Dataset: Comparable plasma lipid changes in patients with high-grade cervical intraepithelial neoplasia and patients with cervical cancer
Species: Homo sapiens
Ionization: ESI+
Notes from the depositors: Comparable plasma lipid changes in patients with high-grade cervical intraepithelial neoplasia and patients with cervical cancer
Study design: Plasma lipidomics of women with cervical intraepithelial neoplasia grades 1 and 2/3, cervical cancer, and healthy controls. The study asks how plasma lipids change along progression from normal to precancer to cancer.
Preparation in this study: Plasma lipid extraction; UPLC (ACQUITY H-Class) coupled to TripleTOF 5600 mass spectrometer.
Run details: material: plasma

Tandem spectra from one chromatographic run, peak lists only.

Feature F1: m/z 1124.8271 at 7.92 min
strong (>30%): 1124.8162 1124.8303
medium (5-30%): 1095.2360
weak (<5%): 831.3987

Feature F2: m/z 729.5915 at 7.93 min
strong (>30%): 729.5940
medium (5-30%): 184.0710

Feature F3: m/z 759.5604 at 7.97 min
strong (>30%): 759.5562 759.5718
medium (5-30%): 701.5476
weak (<5%): 184.0727

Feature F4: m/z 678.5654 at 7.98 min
strong (>30%): 678.5562 678.5672
medium (5-30%): 184.0708 184.0842 185.0786 201.1617 359.2538

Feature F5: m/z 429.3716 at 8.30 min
strong (>30%): 59.0615 429.3729
medium (5-30%): 117.1121 341.0163

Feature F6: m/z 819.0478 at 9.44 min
strong (>30%): 760.5575 760.5692 760.5848 760.5925 761.5514 761.5631 761.5748 761.5904 819.0397

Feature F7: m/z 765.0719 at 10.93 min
strong (>30%): 761.5818 765.0638 765.0755
medium (5-30%): 761.5662 761.6091

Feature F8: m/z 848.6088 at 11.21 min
strong (>30%): 848.6138
medium (5-30%): 788.4824

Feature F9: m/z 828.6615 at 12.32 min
strong (>30%): 770.5818 770.5897 770.6014 828.6601
medium (5-30%): 770.6328

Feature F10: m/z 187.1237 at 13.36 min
strong (>30%): 187.1219 187.1258
medium (5-30%): 83.0867 88.0209 104.9906 127.9603 145.0964 169.9621
weak (<5%): 59.0667

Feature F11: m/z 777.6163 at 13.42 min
strong (>30%): 777.5426 777.5662 777.5741 777.5859 777.5977 777.6056 777.6135 777.6293 777.6489
medium (5-30%): 777.4835 777.5268 777.6411 777.6569 777.6686
weak (<5%): 777.7593 777.9603

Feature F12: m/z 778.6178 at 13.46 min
strong (>30%): 778.6109 778.6227
medium (5-30%): 185.0807

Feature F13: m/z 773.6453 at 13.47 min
strong (>30%): 773.6356 773.6474 773.6553
medium (5-30%): 184.0731

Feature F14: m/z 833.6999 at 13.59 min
strong (>30%): 833.6893 833.6974 833.7097
medium (5-30%): 184.0728

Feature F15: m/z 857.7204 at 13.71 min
strong (>30%): 799.6505 799.6584 799.6785 799.6865 857.7140 857.7223

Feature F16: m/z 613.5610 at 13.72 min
strong (>30%): 578.5114 578.5182 578.5284 613.5570 613.5675
medium (5-30%): 313.2744 339.2857 340.2910 578.5012 596.5212

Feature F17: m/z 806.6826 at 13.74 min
strong (>30%): 806.6771 806.6932
medium (5-30%): 748.6036 795.6475

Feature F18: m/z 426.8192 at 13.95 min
strong (>30%): 426.8212
medium (5-30%): 127.0861

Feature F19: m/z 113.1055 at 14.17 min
strong (>30%): 113.1058
medium (5-30%): 69.0361
weak (<5%): 56.0518 57.0762 58.0646 58.0700 58.0775 69.0490 70.0707 85.0599 95.0531

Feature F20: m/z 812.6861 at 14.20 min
strong (>30%): 794.6590 794.6710 812.6831
medium (5-30%): 794.6511 794.6790 794.6869 794.7028

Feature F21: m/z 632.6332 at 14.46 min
strong (>30%): 632.6342
medium (5-30%): 59.0602

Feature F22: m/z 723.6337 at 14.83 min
strong (>30%): 723.6043 723.6157 723.6271 723.6385 723.6461 723.6652
medium (5-30%): 723.4599 723.4751 723.4903 723.5245 723.5473 723.5739 723.7183 723.7488

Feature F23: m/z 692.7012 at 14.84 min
strong (>30%): 692.6724 692.6798 692.6910 692.6984 692.7096 692.7170 692.7244
medium (5-30%): 692.4084 692.4270 692.5422 692.5720 692.5831 692.6352 692.6538 692.6650

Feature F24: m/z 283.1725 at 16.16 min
strong (>30%): 283.1749
medium (5-30%): 133.0898 177.1125

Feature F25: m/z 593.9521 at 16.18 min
strong (>30%): 593.9489 593.9593
medium (5-30%): 476.2245 585.4230

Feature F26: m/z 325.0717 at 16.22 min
strong (>30%): 325.0689 325.0765
medium (5-30%): 59.0602 196.1435 266.9908 292.0786

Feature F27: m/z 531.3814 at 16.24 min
strong (>30%): 531.3815 531.3881
medium (5-30%): 448.2598 471.3501 473.0602

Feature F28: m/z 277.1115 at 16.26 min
strong (>30%): 277.1089
medium (5-30%): 59.0687 218.9964 219.0027

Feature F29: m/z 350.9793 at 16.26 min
strong (>30%): 268.9960 269.0006 350.9783
medium (5-30%): 59.0622 104.9961 179.0278

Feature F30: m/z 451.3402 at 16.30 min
strong (>30%): 451.3344 451.3404
medium (5-30%): 59.0634 59.0710 393.2083
weak (<5%): 280.1396 281.8307 393.2308

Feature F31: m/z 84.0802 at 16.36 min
strong (>30%): 84.0800 84.0839
weak (<5%): 69.0594

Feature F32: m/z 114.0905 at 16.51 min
strong (>30%): 114.0873 114.0933
medium (5-30%): 69.0722 72.0834 96.0805
weak (<5%): 55.0239 58.0665 72.0510 72.0774 79.0492 79.0643 86.0935

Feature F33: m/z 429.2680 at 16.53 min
strong (>30%): 429.2702
medium (5-30%): 59.0600 59.0655 173.0296

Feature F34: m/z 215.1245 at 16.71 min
strong (>30%): 59.0619 156.9493 156.9529 215.1248

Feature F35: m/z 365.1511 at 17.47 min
strong (>30%): 365.1534
medium (5-30%): 54.9948

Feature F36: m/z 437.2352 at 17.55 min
strong (>30%): 437.2316
medium (5-30%): 332.9219 377.1136 377.1986 379.2072

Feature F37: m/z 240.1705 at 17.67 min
strong (>30%): 127.0874 164.9761 179.0244 180.0221 180.0278 180.0354 180.9769 240.1726

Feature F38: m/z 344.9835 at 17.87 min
strong (>30%): 262.9737 262.9782 344.9810
medium (5-30%): 104.9920 243.0785 262.9920 263.0126

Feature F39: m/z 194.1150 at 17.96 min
strong (>30%): 194.1132 194.1171
medium (5-30%): 135.0401 135.0433
weak (<5%): 58.0729 74.0970 101.0883 107.0491 149.0839 152.0624 152.0851 152.1182 158.1025 177.1166

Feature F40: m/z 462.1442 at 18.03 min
strong (>30%): 445.1046 445.1225 445.1315 462.1392
medium (5-30%): 332.9529 341.0060 341.0242 429.0804 429.0863 429.0951

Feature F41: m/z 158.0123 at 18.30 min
strong (>30%): 98.9731 98.9759 98.9787 98.9815 158.0084 158.0120
medium (5-30%): 54.9958 72.0440 140.0073
weak (<5%): 54.9905 116.0365

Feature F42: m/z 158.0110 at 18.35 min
strong (>30%): 98.9743 98.9771 158.0083 158.0137
medium (5-30%): 97.9984 98.9827 140.0022
weak (<5%): 54.9861 102.0894

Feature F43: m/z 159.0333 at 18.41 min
strong (>30%): 98.9729 98.9757
medium (5-30%): 159.0311
weak (<5%): 54.9883
